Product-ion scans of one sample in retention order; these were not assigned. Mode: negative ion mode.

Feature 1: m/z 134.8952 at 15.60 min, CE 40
n;M/Z;abundance
1;134.8951;9999
2;99.9260;529
3;120.9775;145

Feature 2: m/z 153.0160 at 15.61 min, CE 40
n;M/Z;abundance
1;133.0097;9999
2;153.0163;1545
3;78.9594;415
4;134.0089;361

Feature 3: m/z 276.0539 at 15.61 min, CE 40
n;M/Z;abundance
1;131.0139;9999
2;130.0173;8910
3;145.0293;4589
4;276.0555;4426
5;232.0478;4133
6;144.0338;2998
7;137.9601;2680
8;149.1818;2241

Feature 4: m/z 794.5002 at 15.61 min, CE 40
n;M/Z;abundance
1;302.2990;9999
2;794.4978;6303
3;78.9594;5527
4;255.2341;3122
5;409.2943;2470
6;305.9929;2467
7;359.2217;2458
8;256.2363;2346
9;270.2964;2224

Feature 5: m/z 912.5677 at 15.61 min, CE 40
n;M/Z;abundance
1;78.9592;9999
2;303.2344;8656
3;302.2816;4753
4;838.5417;4592
5;852.5835;4419
6;152.9952;3684
7;877.9363;3569
8;723.5318;3552
9;327.2316;3286
10;736.4530;3242
11;135.9168;3154
12;320.1549;3051
13;186.1674;3027

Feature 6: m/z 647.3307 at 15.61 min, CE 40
n;M/Z;abundance
1;647.3300;9999
2;78.9592;2435
3;152.9970;1975
4;538.0982;1867

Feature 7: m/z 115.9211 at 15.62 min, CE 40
n;M/Z;abundance
1;115.9210;9999
2;99.9261;4025
3;100.9263;141

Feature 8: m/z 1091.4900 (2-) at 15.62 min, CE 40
n;M/Z;abundance
1;1091.4874;9999
2;290.0884;3984
3;1892.8556;1628
4;1893.8800;1450
5;804.0682;824
6;296.5351;663

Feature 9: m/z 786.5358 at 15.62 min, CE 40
n;M/Z;abundance
1;281.2498;9999
2;78.9593;7060
3;152.9964;4980
4;699.4987;4345
5;417.2417;3127
6;302.2981;1736
7;327.2329;1578
8;279.2345;1210
9;435.2519;962
10;281.2179;942
11;283.2417;707
12;303.2328;681
13;334.1077;574
14;132.9259;574
15;96.9700;513

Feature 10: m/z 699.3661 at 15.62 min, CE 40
n;M/Z;abundance
1;699.3628;9999
2;302.2797;3647
3;395.1739;2839
4;455.1420;2636
5;423.1155;2141
6;639.4009;1708
7;539.1464;1113
8;373.6871;998
9;127.1267;873

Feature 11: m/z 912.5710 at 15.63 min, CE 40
n;M/Z;abundance
1;303.2339;9999
2;78.9591;8842
3;302.3021;8568
4;340.3604;3903
5;838.5244;3144
6;179.0525;2812
7;120.1306;2810
8;430.2475;2658
9;152.9950;2610
10;571.7327;2575
11;515.6278;2490
12;129.9298;2313
13;91.9722;2223

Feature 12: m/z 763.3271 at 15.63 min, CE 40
n;M/Z;abundance
1;274.8812;9999
2;501.0925;3217
3;519.1024;3130
4;302.2961;1311
5;745.3040;1109
6;316.1548;1008
7;155.1079;993
8;278.1331;940
9;64.0052;751

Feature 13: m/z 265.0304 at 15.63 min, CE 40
n;M/Z;abundance
1;133.0094;9999
2;96.9603;3159
3;265.0312;2920
4;131.0137;2622
5;240.2809;1158
6;129.9174;1027

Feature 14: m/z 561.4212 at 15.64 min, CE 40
n;M/Z;abundance
1;561.4210;9999
2;302.3049;1795
3;78.0520;991
4;260.1067;970

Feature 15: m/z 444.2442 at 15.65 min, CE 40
n;M/Z;abundance
1;444.2448;9999
2;302.2973;8925
3;89.9612;2125
4;55.9132;1977
5;180.8534;1935

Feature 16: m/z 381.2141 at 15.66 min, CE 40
n;M/Z;abundance
1;59.0140;9999
2;302.2778;6323
3;364.1514;2942
4;194.7863;1761
5;331.6541;1747
6;322.0352;1617
7;196.9496;1539
8;142.9919;1504

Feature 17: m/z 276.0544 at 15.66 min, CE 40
n;M/Z;abundance
1;131.0141;9999
2;130.0177;7289
3;145.0298;4951
4;276.0553;3840
5;112.1467;2215
6;52.0008;2207
7;194.8306;2102
8;80.9712;2071

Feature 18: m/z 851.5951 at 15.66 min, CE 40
n;M/Z;abundance
1;607.3671;9999
2;851.5895;6801
3;363.1523;3620
4;302.3086;2798
5;302.2741;2448
6;270.9401;2119
7;78.9594;2114
8;171.7906;1628
9;273.9489;1625
10;113.9255;1562

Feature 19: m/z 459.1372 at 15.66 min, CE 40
n;M/Z;abundance
1;459.1368;9999
2;214.9155;4731
3;302.2947;3105
4;410.5016;1767
5;441.1288;1704
6;296.9471;1422

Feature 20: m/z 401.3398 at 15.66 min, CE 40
n;M/Z;abundance
1;139.2683;9999
2;149.1507;9223
3;261.1831;8983
4;174.1268;8568
5;67.7162;7997

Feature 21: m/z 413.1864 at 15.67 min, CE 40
n;M/Z;abundance
1;168.9635;9999
2;154.9479;2262
3;413.1857;1138
4;302.2919;755
5;186.9742;656
6;381.1624;390
7;397.1555;382

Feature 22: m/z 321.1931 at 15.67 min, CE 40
n;M/Z;abundance
1;321.1925;9999
2;303.1818;4523
3;76.9703;4248
4;302.2845;1628
5;94.9810;1029
6;150.9892;856
7;305.1617;613
8;136.9733;498
9;114.9087;359

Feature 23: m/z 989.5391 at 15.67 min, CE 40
n;M/Z;abundance
1;501.0929;9999
2;727.3143;2085
3;302.2685;1776
4;302.3089;1759
5;745.3133;1423
6;230.9778;895
7;488.5265;831
8;225.1371;814
9;228.9043;810

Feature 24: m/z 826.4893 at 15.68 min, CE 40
n;M/Z;abundance
1;255.2325;9999
2;78.9593;7826
3;221.1385;4585
4;231.2144;3764

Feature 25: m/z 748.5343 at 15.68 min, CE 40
n;M/Z;abundance
1;78.9593;9999
2;152.9968;7738
3;283.2648;7167
4;329.2472;5405
5;281.0902;3462
6;198.9883;3432
7;122.1558;3330
8;120.0529;3252
9;61.9426;3198
10;303.2364;3193

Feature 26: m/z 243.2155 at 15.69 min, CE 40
n;M/Z;abundance
1;243.2160;9999
2;142.9253;5102
3;141.9289;3044
4;227.1843;2084
5;140.9303;1141
6;96.1329;699
7;144.1652;685

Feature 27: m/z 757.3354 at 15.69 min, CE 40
n;M/Z;abundance
1;115.9211;9999
2;130.9446;4372
3;302.3035;3008
4;481.6833;1537
5;178.8613;1418
6;577.1545;1289
7;333.1191;1267
8;233.7512;1265
9;272.8227;1236

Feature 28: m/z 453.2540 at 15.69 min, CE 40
n;M/Z;abundance
1;302.3029;9999
2;59.0139;9159
3;400.1109;3462
4;297.0645;3298
5;164.7991;2837
6;73.9125;2446

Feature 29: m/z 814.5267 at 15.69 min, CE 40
n;M/Z;abundance
1;78.9595;9999
2;814.5226;8329
3;283.2644;7802
4;302.2749;4023
5;432.3543;3547
6;302.3080;3469
7;648.1390;3454
8;467.5656;3423
9;231.0107;3242
10;214.9527;2939
11;203.9314;2917
12;96.9793;2829
13;56.9186;2732

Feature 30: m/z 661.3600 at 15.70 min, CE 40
n;M/Z;abundance
1;100.3121;9999
2;60.7887;9926
3;105.4518;9921
4;151.5754;9272
5;88.6853;8529
6;57.8129;8515

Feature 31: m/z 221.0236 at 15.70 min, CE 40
n;M/Z;abundance
1;221.0238;9999
2;89.0029;1002
3;177.0158;382
4;71.0062;207

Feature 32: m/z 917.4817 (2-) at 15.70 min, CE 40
n;M/Z;abundance
1;917.4814;9999
2;290.0888;2459
3;1544.8744;1587
4;1545.8623;1106
5;302.2853;918
6;126.0561;666
7;142.0517;519
8;154.0511;469
9;843.5481;369
10;291.0922;317
11;172.9704;290
12;152.9971;275
13;1377.8059;270
14;129.9185;263
15;468.6262;263
16;1608.9796;259
17;268.7371;240
18;697.9009;229
19;281.5424;225
20;226.9568;217
21;190.3653;214

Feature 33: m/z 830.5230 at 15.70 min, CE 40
n;M/Z;abundance
1;283.2636;9999
2;78.9593;7655
3;281.2504;4782
4;302.3123;4318
5;267.2340;4004
6;302.2736;3962
7;536.9665;2719
8;149.1450;2125
9;97.0584;1700

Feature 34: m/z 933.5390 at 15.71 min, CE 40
n;M/Z;abundance
1;78.9593;9999
2;302.2963;8627
3;283.2642;6308
4;241.0118;6191
5;367.6564;4953
6;441.2790;4726
7;259.7644;4633
8;314.3630;4585
9;131.9067;4040
10;85.8703;3999

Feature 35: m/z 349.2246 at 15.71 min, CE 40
n;M/Z;abundance
1;349.2242;9999
2;302.3051;5668
3;317.1989;1560
4;66.0505;1304
5;50.9804;1302
6;204.0009;1278
7;50.9123;1221

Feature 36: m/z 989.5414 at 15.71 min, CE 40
n;M/Z;abundance
1;501.0938;9999
2;745.3066;3125
3;302.3135;2051
4;302.2736;1921
5;727.3008;1586
6;338.1315;1052
7;741.6202;1014
8;444.5000;970
9;435.4538;928
10;71.9260;853

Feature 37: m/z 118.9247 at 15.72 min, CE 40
n;M/Z;abundance
1;118.9246;9999
2;101.9243;341
3;99.9262;138
4;101.9309;108
5;93.9573;85

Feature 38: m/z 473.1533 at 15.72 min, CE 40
n;M/Z;abundance
1;473.1515;9999
2;228.9300;1847
3;423.1151;1609
4;302.2923;1095
5;441.1279;897
6;270.9229;886
7;455.1420;879
8;85.9743;700
9;163.1785;643
10;467.3431;616

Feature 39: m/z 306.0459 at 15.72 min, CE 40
n;M/Z;abundance
1;288.0355;9999
2;174.0247;6523
3;175.0215;5854
4;302.2920;2517

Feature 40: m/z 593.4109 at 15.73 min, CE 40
n;M/Z;abundance
1;302.2832;9999
2;59.5148;8212
3;80.9711;7846
4;90.7862;7807
5;56.6725;7626
6;50.6287;7460
7;84.6975;7372
8;220.8815;7172
9;139.4625;6967
10;66.7004;6928
11;52.3968;6640
12;52.3170;6401

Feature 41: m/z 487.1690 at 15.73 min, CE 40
n;M/Z;abundance
1;487.1680;9999
2;423.1134;1379
3;242.9446;1263
4;284.9379;1077
5;455.1416;1030
6;302.2907;803
7;311.8802;673
8;239.8610;655
9;175.0808;641

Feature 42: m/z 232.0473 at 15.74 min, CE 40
n;M/Z;abundance
1;232.0468;9999
2;59.0141;6430
3;143.9253;1813
4;142.9252;1661

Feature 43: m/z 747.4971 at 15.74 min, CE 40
n;M/Z;abundance
1;283.2647;9999
2;152.9963;6845
3;78.9594;6669
4;302.2849;5078
5;419.2587;4870
6;437.2674;2925
7;687.3491;2600
8;137.9174;1549
9;450.7676;1428
10;220.0057;1387
11;325.0569;1332
12;605.6542;1295
13;550.9329;1291
14;91.0654;1289
15;301.9979;1288
16;96.9706;1274
17;107.9939;1222

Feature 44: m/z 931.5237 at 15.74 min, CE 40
n;M/Z;abundance
1;78.9594;9999
2;931.5160;8734
3;152.9962;4975
4;115.9210;4091
5;816.9489;3540
6;152.8049;3093
7;283.2682;3032
8;405.4965;2998
9;128.8273;2800

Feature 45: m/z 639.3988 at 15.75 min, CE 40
n;M/Z;abundance
1;395.1753;9999
2;363.1491;3552
3;639.3997;2575
4;302.2907;969
5;379.1440;505
6;224.9713;326

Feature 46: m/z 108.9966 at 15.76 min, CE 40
n;M/Z;abundance
1;76.9703;9999
2;108.9965;3850
3;94.9810;2301
4;90.9860;808

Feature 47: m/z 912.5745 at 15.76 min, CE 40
n;M/Z;abundance
1;303.2337;9999
2;838.5336;9452
3;78.9591;8778
4;327.2337;4116
5;424.7597;4082
6;257.7235;3918
7;703.2761;3859
8;668.7211;3501
9;183.1307;3142
10;738.0824;3139
11;325.8594;3100
12;255.2312;2839

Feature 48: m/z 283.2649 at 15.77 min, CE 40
n;M/Z;abundance
1;283.2650;9999
2;70.8158;109

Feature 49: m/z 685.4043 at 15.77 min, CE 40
n;M/Z;abundance
1;381.1600;9999
2;625.3821;5302
3;363.1488;3884
4;365.1267;801
5;441.1251;644
6;423.1151;514
7;210.9554;450
8;302.3015;383

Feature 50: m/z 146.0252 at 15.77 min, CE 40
n;M/Z;abundance
1;146.0252;9999
2;62.1447;652

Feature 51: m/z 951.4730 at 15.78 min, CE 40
n;M/Z;abundance
1;78.9593;9999
2;951.4677;8070
3;283.2653;4016
4;473.2863;3386
5;881.1572;3383
6;80.0491;2981

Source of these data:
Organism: Mus musculus
Mass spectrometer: Thermo Q Exactive HF hybrid Orbitrap
Run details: genotype: wild type; strain: FVB129 (wild-type control for FMR1); material: anterior cingulate cortex; sample source: Anterior Cingulate Cortex; treatment: WT; chromatography: Reversed phase; Thermo Hypersil GOLD aQ (100 x 2.1mm,1.9um)
Dataset: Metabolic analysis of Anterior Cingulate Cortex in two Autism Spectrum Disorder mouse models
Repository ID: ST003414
